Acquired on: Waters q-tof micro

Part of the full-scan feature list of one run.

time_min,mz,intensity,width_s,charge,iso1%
7.71,858.756,2.9e3,7,-,-
7.71,887.782,8.2e3,6,-,-
7.71,937.805,3.6e3,4,-,-
7.71,919.707,3.2e3,1,-,-
7.71,1005.785,2.2e3,3,1,80
7.71,824.761,1.3e3,4,-,-
7.71,669.559,1.6e3,3,-,-
7.71,875.699,1.6e3,2,1,55
7.72,904.734,4.4e3,1,-,-
7.72,936.800,3.4e3,11,-,-
7.72,1015.842,1.9e3,3,-,-
7.72,867.685,8.3e3,6,1,54
7.72,888.784,5.7e3,7,-,-
7.72,960.812,1.6e3,2,-,-
7.72,970.821,1.1e4,2,1,64
7.72,979.773,5.5e3,5,1,61
7.72,917.719,1.6e3,3,-,-
7.72,664.598,1.5e3,2,-,-
7.73,841.668,7.3e3,5,1,55
7.73,996.835,6.7e3,3,1,70
7.73,576.512,2.6e3,3,-,-
7.73,889.774,2.1e3,2,-,-
7.73,1016.846,2.0e3,3,-,-
7.73,816.647,1.4e3,1,-,-
7.73,901.794,5.6e3,4,1,32
7.73,995.744,3.0e3,6,-,-
7.73,383.368,1.7e3,3,1,34
7.73,971.724,1.6e3,1,-,-
7.73,1084.872,1.5e3,2,-,-
7.73,910.785,6.5e3,5,1,77
7.73,941.818,2.6e3,2,-,-
7.74,916.746,1.9e3,3,-,-
7.74,884.769,5.2e3,4,-,-
7.74,996.750,1.9e3,4,-,-
7.74,1060.863,1.7e3,3,1,55
7.74,690.627,1.6e3,2,-,-
7.74,863.769,1.6e3,6,-,-
7.75,722.504,1.6e3,4,-,-
7.75,969.731,8.7e3,3,1,67
7.75,970.830,3.9e3,2,-,-
7.75,957.826,1.8e3,2,-,-
7.75,962.819,1.7e3,2,-,-
7.75,989.827,6.5e3,4,1,69
7.75,956.793,2.9e3,4,-,-
7.75,968.840,2.3e3,4,1,56
7.75,858.756,1.7e3,2,-,-
7.76,893.699,1.0e4,5,1,60
7.76,1026.847,2.5e3,5,1,68
7.76,921.718,2.4e3,2,-,-
7.76,963.813,1.0e4,3,1,73
7.76,885.772,3.5e3,6,1,40
7.76,576.502,1.9e3,3,-,-
7.76,1027.844,1.8e3,6,1,65
7.76,968.825,2.4e3,3,-,-
7.76,869.683,1.7e3,3,1,46
7.78,901.728,9.6e3,2,1,68
7.78,937.798,6.0e3,3,1,59
7.78,942.823,5.6e3,3,1,58
7.78,1006.783,1.4e3,2,-,-
7.78,479.445,1.4e3,3,-,-
7.79,917.701,4.7e3,3,1,61
7.79,964.808,3.3e3,2,-,-
7.79,752.707,2.1e3,2,1,45
7.79,967.823,2.0e3,1,-,-
7.79,996.745,1.6e3,8,-,-
7.79,1021.759,1.3e3,2,-,-
7.79,721.589,9.3e3,3,1,59
7.79,757.662,1.8e3,2,1,60
7.79,906.750,1.4e3,2,-,-
7.80,915.762,1.9e3,2,-,-
7.80,885.779,1.4e3,2,-,-
7.80,696.576,5.6e3,2,1,23
7.80,738.565,2.7e3,2,-,-
7.80,695.573,1.1e4,2,1,54
7.80,980.773,2.5e3,5,-,-
7.80,964.821,2.2e3,3,-,-
7.80,916.801,1.7e3,1,-,-
7.80,726.699,1.5e3,2,-,-
7.80,161.133,1.4e3,3,-,-
7.81,711.548,5.2e3,2,1,40
7.81,453.428,2.0e3,3,1,24
7.81,927.726,2.4e3,2,-,-
7.81,737.588,1.4e3,1,-,-
7.81,902.805,2.5e3,4,-,-
7.81,731.651,2.0e3,2,-,-
7.82,1038.872,3.0e3,5,-,-
7.82,916.822,2.3e3,1,-,-
7.82,835.757,9.1e3,6,-,-
7.82,839.710,5.7e3,3,1,53
7.82,855.683,3.7e3,5,1,60
7.82,979.859,1.6e3,2,-,-
7.82,917.801,1.5e3,2,-,-
7.82,673.592,1.5e3,2,-,-
7.82,1063.892,1.4e3,1,-,-
7.82,1036.865,9.2e3,6,-,-
7.82,962.817,3.0e3,7,-,-
7.82,906.764,1.8e3,2,1,39
7.83,1060.866,4.7e3,2,1,54
7.83,836.762,4.3e3,6,1,34
7.83,813.694,3.9e3,3,1,56
